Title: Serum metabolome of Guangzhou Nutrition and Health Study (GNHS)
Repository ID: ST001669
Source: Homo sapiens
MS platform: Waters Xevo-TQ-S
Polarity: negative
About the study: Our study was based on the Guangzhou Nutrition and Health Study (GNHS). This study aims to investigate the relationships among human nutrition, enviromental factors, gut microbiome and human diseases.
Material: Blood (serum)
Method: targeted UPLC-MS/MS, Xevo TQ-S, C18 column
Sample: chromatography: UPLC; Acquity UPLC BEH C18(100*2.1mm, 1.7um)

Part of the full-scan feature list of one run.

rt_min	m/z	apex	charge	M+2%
11.01	332.100	8.8e3	-	-
11.03	514.100	5.5e5	-	-
11.05	432.100	1.5e3	-	-
11.06	514.100	1.9e6	-	-
11.12	332.100	5.5e3	-	-
11.13	526.100	7.6e4	-	-
11.13	334.200	8.5e2	-	-
11.15	514.100	1.9e5	-	-
11.16	337.200	2.0e4	-	-
11.19	514.100	2.0e5	-	-
11.19	320.100	2.1e4	-	-
11.20	514.100	2.0e5	-	-
11.23	334.200	1.1e4	-	-
11.23	323.100	7.4e3	-	-
11.23	434.270	2.4e3	-	-
11.24	332.100	2.6e4	-	-
11.25	510.100	1.1e3	-	-
11.26	514.100	1.3e5	-	-
11.29	334.200	1.8e4	-	-
11.34	514.100	1.4e5	-	-
11.34	332.100	8.1e4	-	-
11.36	514.100	1.4e5	-	-
11.37	323.100	2.2e5	-	-
11.39	320.100	6.7e4	-	-
11.40	432.100	3.0e4	-	-
11.41	332.100	9.6e3	-	-
11.43	337.200	2.8e2	-	-
11.47	334.200	3.2e3	-	-
11.48	432.100	5.0e4	-	-
11.49	332.100	1.0e5	-	-
11.50	514.100	2.4e5	-	-
11.52	320.100	2.6e3	-	-
11.55	334.200	8.4e3	-	-
11.57	514.100	2.3e5	-	-
11.59	432.100	6.5e3	-	-
11.61	323.100	3.1e3	-	-
11.62	434.270	8.0e3	-	-
11.63	510.100	6.5e3	-	-
11.65	334.200	1.2e4	-	-
11.67	514.100	1.3e5	-	-
